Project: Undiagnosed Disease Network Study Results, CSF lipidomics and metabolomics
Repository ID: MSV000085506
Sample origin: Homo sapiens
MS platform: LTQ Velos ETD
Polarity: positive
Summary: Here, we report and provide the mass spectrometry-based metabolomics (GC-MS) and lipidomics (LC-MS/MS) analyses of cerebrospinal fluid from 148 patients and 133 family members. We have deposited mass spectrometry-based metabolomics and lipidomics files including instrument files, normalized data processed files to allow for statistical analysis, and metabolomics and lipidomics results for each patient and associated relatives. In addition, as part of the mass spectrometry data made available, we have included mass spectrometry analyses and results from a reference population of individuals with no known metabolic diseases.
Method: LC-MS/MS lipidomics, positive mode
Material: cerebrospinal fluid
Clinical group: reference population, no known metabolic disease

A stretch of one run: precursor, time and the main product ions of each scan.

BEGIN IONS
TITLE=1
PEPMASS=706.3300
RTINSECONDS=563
113.0646 4
118.9737 4
146.0675 4
149.8918 3
153.9162 3
161.9947 4
173.1927 4
184.0742 11
302.8627 4
306.3229 3
516.3614 4
706.3339 100
END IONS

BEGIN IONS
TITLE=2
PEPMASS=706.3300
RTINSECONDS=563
576.1467 7
577.3786 5
620.9965 15
621.9570 5
633.4044 4
646.1628 12
647.4546 12
648.3317 8
649.2088 5
674.5646 4
687.8386 4
689.2656 100
END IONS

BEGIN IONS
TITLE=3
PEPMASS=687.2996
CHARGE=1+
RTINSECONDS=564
198.9931 21
331.0874 26
387.1507 69
519.1123 16
575.1754 81
631.2380 100
687.3011 22
END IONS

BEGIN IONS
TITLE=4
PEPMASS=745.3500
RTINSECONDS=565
221.0676 6
385.2648 5
503.3363 5
507.4595 4
524.4311 5
647.0186 4
659.4597 4
660.4820 10
685.3606 36
686.3398 8
687.2341 5
688.2831 4
701.4163 5
702.5775 4
709.3317 4
727.5226 100
728.5785 57
END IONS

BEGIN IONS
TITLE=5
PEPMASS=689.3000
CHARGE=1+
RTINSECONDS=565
198.9929 7
200.9897 24
331.0873 5
332.0907 5
333.0843 29
387.1508 9
388.1534 14
389.1474 65
521.1099 17
576.1771 15
577.1722 89
632.2411 16
633.2358 100
689.2990 20
END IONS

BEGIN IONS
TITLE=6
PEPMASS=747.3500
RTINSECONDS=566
221.2758 12
295.6804 9
313.3182 8
385.3640 8
397.2645 7
499.4850 7
547.4206 9
612.9579 9
662.0073 16
663.0680 7
673.5607 8
677.7874 8
686.2171 9
687.3693 31
689.4673 15
703.4156 9
710.4068 7
721.8207 8
728.9268 27
729.6926 100
730.4990 75
739.2307 95
END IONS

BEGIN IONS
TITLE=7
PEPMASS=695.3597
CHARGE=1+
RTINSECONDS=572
184.0032 100
185.0087 10
365.1190 5
369.1645 5
425.4245 7
457.2403 7
537.0476 7
563.2274 5
577.2457 4
579.3262 4
610.1544 7
613.2075 6
621.3224 15
634.2124 4
635.3235 17
637.1492 10
639.3253 6
651.3414 10
659.5361 11
663.3856 9
677.3121 28
678.6972 6
END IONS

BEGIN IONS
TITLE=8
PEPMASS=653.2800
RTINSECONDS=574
329.0986 8
409.0653 7
541.1595 32
597.2227 100
653.2848 84
END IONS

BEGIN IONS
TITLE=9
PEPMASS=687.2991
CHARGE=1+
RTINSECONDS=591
198.9931 20
331.0874 23
387.1506 67
519.1124 15
575.1753 78
631.2380 100
687.3012 23
END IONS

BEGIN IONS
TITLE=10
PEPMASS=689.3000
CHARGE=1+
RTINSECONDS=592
198.9931 5
200.9900 16
333.0848 20
387.1508 6
388.1541 10
389.1480 57
521.1100 14
576.1786 12
577.1728 75
632.2413 13
633.2358 100
689.2998 23
END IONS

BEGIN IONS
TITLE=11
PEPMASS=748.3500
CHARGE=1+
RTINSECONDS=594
114.0170 6
133.0866 11
211.2391 6
277.1336 8
299.7864 6
302.9801 6
332.1729 6
342.8893 7
356.1153 7
389.1468 24
557.3605 7
577.1682 39
578.1745 16
581.6579 6
614.3741 7
631.2278 7
632.2386 27
633.2347 100
634.2377 46
688.3079 10
689.2972 72
690.3002 36
END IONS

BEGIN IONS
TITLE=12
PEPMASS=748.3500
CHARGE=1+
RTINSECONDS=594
688.4217 16
689.3427 100
690.3123 23
739.3152 8
END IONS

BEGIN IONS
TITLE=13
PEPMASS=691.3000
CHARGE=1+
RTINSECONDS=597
578.2417 4
633.6931 24
634.4283 100
635.2537 36
END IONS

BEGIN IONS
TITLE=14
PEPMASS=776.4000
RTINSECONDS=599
673.1966 4
687.3790 17
689.2207 100
716.2866 7
END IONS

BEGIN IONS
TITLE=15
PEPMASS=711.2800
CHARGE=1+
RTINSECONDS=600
710.4305 100
711.3267 93
END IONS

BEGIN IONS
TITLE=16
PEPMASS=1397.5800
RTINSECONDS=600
709.3556 100
710.3243 36
711.3163 99
END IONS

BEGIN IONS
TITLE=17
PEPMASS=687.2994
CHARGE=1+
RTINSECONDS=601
198.9930 20
331.0873 23
387.1506 67
519.1124 15
575.1752 79
631.2379 100
687.3010 24
END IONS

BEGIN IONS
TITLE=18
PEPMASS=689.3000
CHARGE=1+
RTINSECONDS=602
198.9928 6
200.9898 16
331.0871 6
332.0904 5
333.0844 20
387.1504 10
388.1537 16
389.1474 61
521.1089 14
575.1761 5
576.1780 21
577.1723 78
632.2407 26
633.2357 100
689.2992 25
END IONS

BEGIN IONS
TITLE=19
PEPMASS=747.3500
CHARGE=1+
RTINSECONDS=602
687.3391 14
688.3309 38
689.3151 100
729.5777 10
739.0670 11
END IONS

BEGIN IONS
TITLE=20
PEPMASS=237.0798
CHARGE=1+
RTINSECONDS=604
95.0710 8
104.0950 59
119.0838 8
121.1373 12
149.1887 6
152.1821 12
159.9548 4
177.1724 22
179.1888 25
180.2092 7
181.1024 5
195.2191 21
201.0883 9
214.0215 4
219.2373 100
220.1876 10
END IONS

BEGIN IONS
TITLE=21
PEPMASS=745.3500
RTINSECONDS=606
687.3231 100
726.9221 5
727.6641 33
728.6401 15
END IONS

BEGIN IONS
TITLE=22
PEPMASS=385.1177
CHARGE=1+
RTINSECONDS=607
149.0453 12
163.0610 100
181.0716 15
237.0801 4
281.0520 27
297.0470 5
299.0625 14
END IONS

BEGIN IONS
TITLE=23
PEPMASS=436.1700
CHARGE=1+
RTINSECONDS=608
237.1602 10
238.1272 6
239.0930 19
387.0922 100
417.4548 5
419.2870 24
END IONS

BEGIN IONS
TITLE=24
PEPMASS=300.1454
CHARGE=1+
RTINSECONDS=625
195.1986 5
226.0068 5
237.0215 6
239.8636 6
241.2200 18
242.2665 8
254.2025 9
255.1666 5
256.1687 4
257.1284 5
258.1876 6
265.2373 5
272.1510 5
282.2384 40
283.1764 100
END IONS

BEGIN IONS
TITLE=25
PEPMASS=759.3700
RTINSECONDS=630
120.9659 8
173.0099 5
202.9148 4
219.1745 18
230.1047 4
245.1909 6
374.2065 10
387.1516 10
407.2572 12
408.2612 5
486.2643 4
505.2308 11
519.5657 5
545.7140 5
589.1879 6
617.2233 9
645.2552 60
699.1945 5
701.3165 100
759.3586 15
END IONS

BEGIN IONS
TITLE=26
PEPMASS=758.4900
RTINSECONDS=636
281.0976 15
374.2365 30
429.0093 9
503.0114 16
504.0030 9
505.1872 100
506.2737 7
631.1978 7
673.3715 18
681.3491 7
690.3008 7
696.9387 16
698.3200 26
699.3299 16
700.7707 15
701.4478 54
702.4000 11
714.4498 17
715.4769 8
722.9546 12
740.3929 16
741.3445 57
END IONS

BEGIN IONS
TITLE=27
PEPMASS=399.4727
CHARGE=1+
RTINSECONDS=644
115.0433 6
195.1652 4
199.0497 19
255.1802 9
267.1177 7
296.3021 5
299.1015 100
311.2885 64
339.2087 7
353.3270 8
376.4004 9
381.1902 28
382.2560 10
END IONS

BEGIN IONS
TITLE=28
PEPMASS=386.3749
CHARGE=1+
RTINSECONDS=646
123.0408 8
138.0742 9
189.1137 6
239.1720 7
255.2188 7
269.1417 7
281.2492 6
301.9481 7
310.2966 10
325.2923 8
326.3289 19
327.1364 9
328.2532 10
331.2044 26
337.2115 9
341.1664 14
344.2617 9
350.3252 14
351.1480 15
368.1453 44
369.1783 100
382.3704 20
END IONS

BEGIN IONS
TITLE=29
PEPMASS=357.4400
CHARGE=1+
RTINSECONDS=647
339.2666 100
END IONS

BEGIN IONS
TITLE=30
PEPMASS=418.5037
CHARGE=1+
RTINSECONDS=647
116.0531 15
172.1158 8
357.4404 12
376.4568 100
377.4602 28
END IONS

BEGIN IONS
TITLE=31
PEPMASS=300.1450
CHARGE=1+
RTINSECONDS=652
127.0838 4
211.1002 5
255.3067 5
257.1331 7
282.1394 34
283.1386 100
END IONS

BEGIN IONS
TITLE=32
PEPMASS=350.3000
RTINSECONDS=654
115.0939 4
133.1047 3
143.0892 6
171.1205 57
218.1578 7
350.3040 100
END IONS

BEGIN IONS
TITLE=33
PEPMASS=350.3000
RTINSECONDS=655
143.1568 3
144.1535 4
171.0685 56
218.0958 50
332.1850 5
333.1019 4
350.2957 100
END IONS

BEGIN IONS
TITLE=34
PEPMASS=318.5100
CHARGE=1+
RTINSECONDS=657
76.9965 48
108.1082 100
109.0519 40
165.1413 23
299.0221 18
315.3366 17
END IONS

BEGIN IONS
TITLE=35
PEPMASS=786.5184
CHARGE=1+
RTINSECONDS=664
311.3544 6
341.3737 5
454.0804 5
467.1268 7
468.1728 16
533.2365 6
568.2942 8
644.0215 5
701.3115 13
704.5520 6
705.6428 7
712.3644 4
726.6390 8
727.7843 9
728.7067 14
729.5254 7
741.4110 10
754.6097 5
756.6073 5
768.3776 21
769.4672 31
786.5192 100
END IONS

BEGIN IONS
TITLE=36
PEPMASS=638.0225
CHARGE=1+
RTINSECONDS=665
323.2599 8
329.3621 6
330.3025 10
331.3150 8
353.1065 4
503.2129 12
525.1760 6
553.1127 8
577.4673 4
578.3986 5
579.7996 4
580.4469 5
581.2737 94
582.3726 81
602.1934 5
619.5350 10
620.5604 24
629.3267 100
629.9983 28
END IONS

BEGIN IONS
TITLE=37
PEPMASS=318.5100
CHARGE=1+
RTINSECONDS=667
95.0877 100
99.1119 9
108.1437 15
138.1083 9
149.0595 11
192.2253 4
270.3027 10
277.2878 6
284.3479 4
300.1449 11
301.2460 13
END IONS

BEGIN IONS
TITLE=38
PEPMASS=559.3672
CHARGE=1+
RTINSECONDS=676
239.1258 8
240.9780 9
253.2494 7
357.1368 8
371.1972 11
429.2158 8
447.2736 15
483.3986 7
485.3039 6
499.1933 40
500.3602 10
501.4191 23
503.3343 22
513.4031 7
515.2560 8
522.7615 7
523.5459 12
524.4423 8
540.4805 17
541.3792 100
542.4248 44
550.4575 23
END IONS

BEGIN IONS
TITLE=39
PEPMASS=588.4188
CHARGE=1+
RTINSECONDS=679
380.2072 17
403.2898 17
457.2225 14
479.4487 16
499.8330 20
501.2821 61
502.7589 27
503.4252 17
506.0264 14
525.1422 13
527.6824 13
528.3884 36
529.5732 24
535.2889 16
544.4525 20
545.6178 17
551.6721 23
553.2785 73
569.4538 49
570.3939 100
571.3803 97
579.5549 19
END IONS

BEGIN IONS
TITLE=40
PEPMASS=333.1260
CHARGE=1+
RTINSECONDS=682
277.0633 100
333.1260 88
END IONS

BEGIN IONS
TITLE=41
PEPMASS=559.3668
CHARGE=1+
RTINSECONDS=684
241.2225 4
255.2396 5
371.0905 6
429.2952 5
499.2563 11
503.3274 100
524.4172 5
541.4919 15
542.3961 8
551.0490 7
END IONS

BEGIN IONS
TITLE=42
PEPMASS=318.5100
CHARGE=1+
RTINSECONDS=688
92.1030 24
97.1262 47
99.1042 15
107.1063 15
109.1157 14
124.0729 14
157.1244 78
169.1255 19
222.2802 16
223.2448 67
230.9433 17
234.8078 14
239.2927 73
247.9674 14
257.0155 20
258.0956 17
261.2652 19
273.2263 16
274.0515 17
276.1545 39
300.3577 26
301.1239 100
END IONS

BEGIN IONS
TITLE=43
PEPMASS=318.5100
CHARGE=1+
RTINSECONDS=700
97.0662 29
108.1384 12
111.1300 83
113.1155 10
115.0740 10
127.1169 41
139.0615 10
141.1488 17
143.1607 18
150.1841 12
157.0103 49
187.1253 8
188.9563 8
239.2841 39
243.1593 30
254.3221 9
255.2208 41
259.1223 8
273.0203 9
274.0350 8
300.1760 23
301.2172 100
END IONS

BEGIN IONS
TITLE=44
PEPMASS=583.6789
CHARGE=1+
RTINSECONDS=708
219.1970 54
265.0897 17
311.1421 24
337.2308 16
339.2021 19
393.3002 18
453.2864 37
493.4595 30
495.2515 35
498.2603 22
499.0637 22
501.0736 25
509.1473 41
523.2290 80
524.1100 32
525.4462 100
539.6514 36
547.1790 38
551.4131 16
564.5569 17
565.4355 86
566.3900 64
END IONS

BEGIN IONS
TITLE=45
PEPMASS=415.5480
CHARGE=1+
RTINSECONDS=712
115.0595 100
172.1645 4
END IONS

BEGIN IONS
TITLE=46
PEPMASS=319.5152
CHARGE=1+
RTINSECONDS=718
95.1242 15
121.1548 4
123.1427 10
137.1767 7
151.0237 7
177.1120 5
249.3047 4
263.2749 8
301.3412 100
302.3133 5
END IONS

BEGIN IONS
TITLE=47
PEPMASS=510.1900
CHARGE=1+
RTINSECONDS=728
237.0802 100
238.0807 33
239.0768 76
END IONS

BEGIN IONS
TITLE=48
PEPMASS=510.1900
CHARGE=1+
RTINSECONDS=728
237.0905 12
238.0863 5
239.0645 14
461.0988 100
END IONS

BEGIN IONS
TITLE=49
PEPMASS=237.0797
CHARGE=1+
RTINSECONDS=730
109.0948 6
123.1609 7
125.1270 8
175.1806 5
177.2183 17
179.1656 18
195.2038 11
201.1800 6
209.2445 8
219.2426 100
END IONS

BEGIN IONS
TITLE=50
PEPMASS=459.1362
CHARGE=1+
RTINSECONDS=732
149.0455 4
163.0611 18
221.0852 11
237.0802 100
281.0526 5
285.0111 4
346.1662 8
355.0711 10
402.2283 17
403.2342 4
END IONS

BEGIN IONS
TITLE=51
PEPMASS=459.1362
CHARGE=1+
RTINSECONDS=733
163.0540 5
237.0738 100
401.2645 6
402.2433 23
403.1893 9
441.2092 7
442.2203 6
END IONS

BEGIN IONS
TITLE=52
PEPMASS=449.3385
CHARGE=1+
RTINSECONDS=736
141.1498 15
289.0298 8
290.3090 15
291.1909 19
307.1855 7
319.2141 10
361.3319 12
365.0706 6
372.0094 6
389.1707 31
391.1027 28
393.1617 13
395.4378 6
403.4149 11
405.0243 8
408.2203 7
413.2787 17
417.4390 8
431.3146 70
432.3537 18
440.4833 8
449.3330 100
END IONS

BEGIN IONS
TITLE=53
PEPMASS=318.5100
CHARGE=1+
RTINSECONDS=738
95.0978 20
97.0856 10
99.0483 17
101.0672 10
115.1249 7
123.1062 5
135.1178 5
141.1248 5
151.1198 6
157.1502 29
169.0201 6
207.1763 8
243.1630 10
255.1732 5
258.9865 8
260.2282 6
261.1485 6
263.1939 10
273.9745 5
283.1265 9
300.2029 12
301.1112 100
END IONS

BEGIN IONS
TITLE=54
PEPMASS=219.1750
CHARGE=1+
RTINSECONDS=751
123.0931 5
125.1395 7
135.1448 12
147.1353 5
149.1958 12
157.0099 5
159.0529 41
160.1238 11
161.1695 17
163.1557 100
177.1401 37
178.0482 12
187.0922 6
191.1425 20
201.2491 84
202.1942 9
203.2295 12
END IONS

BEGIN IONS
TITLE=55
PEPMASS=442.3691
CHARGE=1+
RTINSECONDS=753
195.2120 7
240.1267 6
309.3484 7
311.1469 10
313.2873 8
330.3128 10
357.0965 56
358.1892 17
368.3136 9
369.2807 17
381.4352 13
382.2414 25
383.1034 23
384.0681 20
385.0923 32
399.2197 8
406.1910 13
407.1816 13
410.7342 7
424.3098 100
425.2423 61
434.1142 9
END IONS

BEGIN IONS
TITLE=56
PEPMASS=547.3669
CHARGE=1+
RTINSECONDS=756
210.1363 6
227.1549 5
285.1490 4
397.2929 6
403.2469 6
417.2389 7
459.3539 6
461.1313 4
471.3798 5
473.2083 11
487.2204 23
489.1615 17
502.9766 8
504.8175 4
511.3187 10
515.5203 9
528.7581 17
529.4462 71
530.3823 100
538.5365 9
END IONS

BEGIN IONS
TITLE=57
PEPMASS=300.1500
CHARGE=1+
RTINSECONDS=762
168.0286 5
169.9291 4
226.1902 5
231.9782 4
237.1018 8
240.1494 10
241.1103 15
242.1329 6
254.2015 7
264.2438 7
265.2282 7
282.2253 37
283.2230 100
END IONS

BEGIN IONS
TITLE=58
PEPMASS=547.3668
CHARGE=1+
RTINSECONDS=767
253.1102 4
269.2672 5
343.1693 7
371.1960 6
415.0146 6
417.1305 10
431.1567 7
459.1435 8
462.1166 11
463.0276 18
470.7029 6
473.1199 5
486.0225 6
487.1116 24
489.1869 19
502.9791 14
504.3862 6
511.3075 13
512.2404 5
528.5687 10
529.4290 65
530.3745 100
END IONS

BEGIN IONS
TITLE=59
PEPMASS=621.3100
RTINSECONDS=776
509.2133 12
565.2253 100
603.4011 4
END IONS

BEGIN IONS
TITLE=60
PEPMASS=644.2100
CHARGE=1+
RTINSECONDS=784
223.0334 8
225.0608 5
355.1298 9
356.2810 5
357.0877 12
371.1147 12
372.0976 15
373.0948 26
445.1697 4
447.1033 20
559.1395 7
578.9983 7
584.3173 6
593.5625 5
594.4268 16
595.1531 100
609.1876 22
626.3835 10
627.4856 33
END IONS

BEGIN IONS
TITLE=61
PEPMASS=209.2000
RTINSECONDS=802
109.1184 5
135.1431 4
139.1437 20
149.0305 61
151.1381 6
152.1671 13
153.1721 7
163.2067 7
167.0835 45
173.1241 4
181.2094 10
182.1972 36
191.0774 100
END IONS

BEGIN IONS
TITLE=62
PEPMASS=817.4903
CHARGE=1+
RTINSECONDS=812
282.9900 100
535.4907 30
557.4955 28
575.5134 5
END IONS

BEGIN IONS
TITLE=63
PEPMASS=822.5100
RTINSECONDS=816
325.1040 5
368.1085 21
382.1303 10
386.1149 17
586.2935 100
588.3597 4
604.3073 47
766.4379 34
822.5028 86
END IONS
